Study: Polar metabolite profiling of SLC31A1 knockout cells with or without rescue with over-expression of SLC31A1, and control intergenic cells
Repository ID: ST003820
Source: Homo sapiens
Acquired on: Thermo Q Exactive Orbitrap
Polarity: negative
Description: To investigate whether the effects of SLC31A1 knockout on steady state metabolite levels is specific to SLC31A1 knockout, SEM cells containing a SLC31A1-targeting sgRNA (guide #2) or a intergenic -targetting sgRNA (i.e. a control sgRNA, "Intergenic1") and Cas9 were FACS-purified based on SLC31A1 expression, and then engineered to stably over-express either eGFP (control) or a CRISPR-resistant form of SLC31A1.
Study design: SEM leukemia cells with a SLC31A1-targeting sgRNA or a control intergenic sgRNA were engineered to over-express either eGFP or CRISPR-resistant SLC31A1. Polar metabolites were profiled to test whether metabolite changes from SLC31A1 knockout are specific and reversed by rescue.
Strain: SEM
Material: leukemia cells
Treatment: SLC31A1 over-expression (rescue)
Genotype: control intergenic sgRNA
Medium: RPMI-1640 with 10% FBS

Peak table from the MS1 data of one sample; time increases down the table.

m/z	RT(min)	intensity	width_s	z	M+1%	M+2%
253.982	11.80	5.4e5	6	-	-	-
197.996	11.80	5.2e5	29	-	-	-
170.009	11.80	4.4e5	10	-	-	-
364.021	11.83	2.6e6	8	-	-	-
359.975	11.83	1.9e6	11	-	-	-
157.014	11.83	8.6e5	13	-	-	-
239.004	11.83	7.9e5	17	-	-	-
438.949	11.83	6.0e5	12	-	-	-
153.990	11.83	3.7e5	23	-	-	-
183.005	11.83	3.6e5	13	-	-	-
113.025	11.83	3.4e5	16	-	-	-
142.944	11.83	3.4e5	10	-	-	-
389.986	11.83	3.3e5	11	-	-	-
151.013	11.83	2.7e5	10	-	-	-
363.938	11.85	4.5e5	6	-	-	-
425.039	11.86	1.8e6	10	1	20	-
394.032	11.86	1.7e6	8	-	-	-
283.994	11.86	1.3e6	14	-	-	-
321.027	11.86	5.6e5	11	-	-	-
393.948	11.86	5.1e5	6	-	-	-
424.042	11.86	4.7e5	9	-	-	-
455.049	11.86	3.0e5	8	-	-	-
351.019	11.86	3.0e5	8	-	-	-
340.982	11.88	3.4e5	8	-	-	-
100.988	11.88	2.5e6	13	-	-	-
186.934	11.88	1.4e6	10	-	-	-
293.032	11.88	1.1e6	10	-	-	-
166.975	11.88	8.1e5	10	-	-	-
175.005	11.88	8.0e5	13	-	-	-
362.967	11.88	5.1e5	11	-	-	-
349.022	11.88	2.6e5	8	-	-	-
381.029	11.90	5.6e5	8	-	-	-
667.065	11.90	3.8e5	12	-	-	-
99.009	11.91	1.6e6	8	-	-	-
323.043	11.91	9.6e5	9	-	-	-
220.993	11.91	5.8e5	14	-	-	-
303.916	11.91	5.7e5	7	-	-	-
143.015	11.91	4.1e5	11	-	-	-
370.993	11.91	4.1e5	9	-	-	-
154.003	11.91	3.5e5	31	-	-	-
411.040	11.91	3.0e5	11	-	-	-
140.981	11.91	2.7e5	16	-	-	-
275.022	11.91	2.6e5	7	-	-	-
396.047	11.93	1.5e6	8	-	-	-
427.054	11.93	3.4e5	10	1	21	-
198.934	11.94	1.3e6	13	-	-	-
614.149	11.94	1.2e6	10	1	26	15
280.961	11.94	7.8e5	9	-	-	-
158.009	11.94	4.3e5	14	-	-	-
304.000	11.94	3.5e5	11	-	-	-
306.571	11.96	2.9e5	10	-	-	-
246.990	11.97	2.9e6	8	1	6	-
305.069	11.97	1.8e6	12	2	25	-
205.016	11.97	1.8e6	14	-	-	-
304.996	11.97	1.5e6	10	1	9	-
245.994	11.97	7.9e5	8	-	-	-
333.927	11.97	7.2e5	14	1	15	-
617.153	11.97	6.7e5	12	-	-	-
203.000	11.97	6.3e5	10	-	-	-
241.916	11.97	5.8e5	13	-	-	-
290.997	11.97	5.2e5	10	-	-	-
204.020	11.97	4.9e5	14	-	-	-
358.938	11.97	4.8e5	8	-	-	-
452.083	11.97	4.3e5	11	-	-	-
633.128	11.97	4.2e5	13	1	43	-
161.026	11.97	3.6e5	19	-	-	-
228.944	11.97	3.4e5	7	-	-	-
88.966	11.97	2.6e5	13	-	-	-
235.027	11.97	2.6e5	12	-	-	-
588.076	11.98	6.4e5	13	-	-	-
155.916	11.99	1.5e6	16	-	-	-
263.022	11.99	1.2e6	10	-	-	-
310.971	11.99	1.2e6	10	-	-	-
232.015	11.99	1.2e6	8	-	-	-
88.991	11.99	1.0e6	14	-	-	-
388.949	11.99	9.9e5	8	1	16	8
128.968	11.99	9.4e5	11	-	-	-
226.932	11.99	8.9e5	8	-	-	-
292.960	11.99	5.1e5	8	-	-	-
215.000	11.99	4.6e5	10	-	-	-
245.011	11.99	3.3e5	10	-	-	-
200.953	11.99	2.9e5	10	-	-	-
173.926	11.99	2.6e5	16	-	-	-
334.022	12.01	3.3e5	8	-	-	-
204.980	12.02	2.8e6	10	1	6	-
376.895	12.02	2.5e6	10	1	14	13
299.916	12.02	1.5e6	8	1	27	-
300.914	12.02	1.3e6	8	-	-	-
110.970	12.02	1.1e6	13	-	-	-
131.999	12.02	9.3e5	11	-	-	-
200.965	12.02	8.4e5	11	-	-	-
99.926	12.02	7.3e5	18	-	-	-
203.983	12.02	6.9e5	10	-	-	-
188.913	12.02	4.5e5	19	-	-	-
202.941	12.02	4.3e5	10	-	-	-
149.954	12.02	3.6e5	11	-	-	-
186.969	12.02	3.4e5	8	-	-	-
234.014	12.02	3.1e5	10	-	-	-
101.934	12.02	2.8e5	16	-	-	-
100.934	12.05	2.0e6	18	-	-	-
281.961	12.05	9.6e5	10	-	-	-
88.991	12.05	9.0e5	10	-	-	-
192.962	12.05	8.9e5	14	-	-	-
114.984	12.05	6.9e5	11	-	-	-
332.007	12.05	4.6e5	8	-	-	-
380.975	12.05	3.7e5	11	-	-	-
263.950	12.05	2.9e5	9	-	-	-
264.946	12.06	1.1e6	10	-	-	-
594.927	12.07	2.5e6	8	1	23	15
243.895	12.07	1.9e6	14	-	-	-
221.939	12.07	1.2e6	10	-	-	-
290.947	12.07	1.2e6	14	-	-	-
138.988	12.07	9.7e5	14	-	-	-
88.985	12.07	6.3e5	6	-	-	-
261.006	12.07	4.0e5	13	-	-	-
261.073	12.07	3.8e5	10	-	-	-
212.969	12.07	3.8e5	14	-	-	-
292.887	12.07	3.1e5	12	-	-	-
410.986	12.07	2.7e5	11	-	-	-
510.957	12.09	6.0e5	14	1	23	-
209.976	12.10	2.3e6	16	-	-	-
115.921	12.10	6.4e5	18	-	-	-
392.904	12.10	6.1e5	13	-	-	-
271.938	12.10	5.9e5	11	1	18	-
211.972	12.10	4.6e5	14	-	-	-
588.935	12.10	4.3e5	12	1	37	-
347.920	12.10	3.6e5	9	-	-	-
162.041	12.10	3.0e5	13	-	-	-
236.969	12.10	2.7e5	11	-	-	-
289.949	12.12	1.6e6	13	1	21	-
392.924	12.12	4.6e5	10	1	18	17
272.936	12.12	4.3e5	12	-	-	-
366.927	12.13	2.3e6	11	1	17	11
269.943	12.13	1.6e6	12	-	-	-
442.018	12.13	1.3e6	13	1	11	-
348.917	12.13	1.3e6	10	1	15	-
234.025	12.13	9.3e5	14	-	-	-
198.954	12.13	7.8e5	331	-	-	-
314.946	12.13	7.7e5	11	-	-	-
616.907	12.13	5.3e5	9	1	29	-
252.960	12.13	5.2e5	10	-	-	-
493.947	12.13	4.3e5	9	2	47	-
313.950	12.13	3.4e5	12	-	-	-
422.039	12.13	2.9e5	11	-	-	-
137.991	12.13	2.7e5	19	-	-	-
365.931	12.15	5.3e5	13	-	-	-
251.962	12.15	3.3e6	13	2	25	-
76.970	12.15	2.1e6	18	-	-	-
402.995	12.15	1.5e6	12	1	11	-
350.042	12.15	9.2e5	12	-	-	-
257.981	12.15	9.1e5	30	1	10	13
111.020	12.15	5.7e5	19	-	-	-
283.997	12.15	5.2e5	8	-	-	-
153.990	12.15	5.0e5	15	-	-	-
333.027	12.15	4.5e5	16	-	-	-
522.942	12.15	4.4e5	13	1	23	7
272.919	12.15	3.9e5	8	-	-	-
423.023	12.15	3.7e5	3	-	-	-
503.055	12.15	3.2e5	4	-	-	-
398.968	12.15	2.8e5	17	-	-	-
304.924	12.15	2.8e5	14	-	-	-
351.038	12.17	3.2e6	13	1	11	3
369.048	12.18	1.1e6	17	1	14	-
194.941	12.18	3.4e5	8	-	-	-
389.986	12.18	2.8e5	12	-	-	-
341.000	12.18	2.8e5	11	-	-	-
197.886	12.18	2.8e5	6	-	-	-
368.052	12.18	2.7e5	13	-	-	-
526.912	12.20	3.0e5	15	-	-	-
287.005	12.20	2.8e5	10	-	-	-
194.927	12.21	3.6e6	8	-	-	-
196.885	12.21	2.2e6	8	-	-	-
171.910	12.21	1.5e6	10	-	-	-
231.014	12.21	9.9e5	11	-	-	-
98.956	12.21	3.7e5	10	-	-	-
118.942	12.21	3.7e5	11	-	-	-
174.937	12.21	3.1e5	8	-	-	-
302.966	12.21	3.1e5	8	-	-	-
196.923	12.21	3.0e5	8	-	-	-
259.839	12.21	2.7e5	5	-	-	-
492.933	12.23	3.4e6	8	1	17	11
193.035	12.23	8.9e5	11	-	-	-
138.971	12.23	8.0e5	8	-	-	-
345.927	12.23	6.3e5	8	1	15	-
290.968	12.23	5.5e5	11	-	-	-
252.915	12.23	4.5e5	9	-	-	-
134.895	12.23	4.5e5	45	-	-	-
170.993	12.23	4.1e5	11	-	-	-
251.867	12.23	4.0e5	4	-	-	-
216.909	12.23	3.8e5	8	-	-	-
245.971	12.23	3.7e5	13	-	-	-
279.036	12.23	3.6e5	29	-	-	-
379.033	12.25	3.6e5	10	-	-	-
353.899	12.25	3.2e5	6	-	-	-
197.977	12.26	6.1e5	19	-	-	-
112.999	12.26	2.9e5	379	-	-	-
296.998	12.26	2.7e5	18	-	-	-
338.989	12.29	3.2e6	13	1	7	-
293.997	12.29	2.8e6	15	-	-	-
186.004	12.29	1.7e6	15	-	-	-
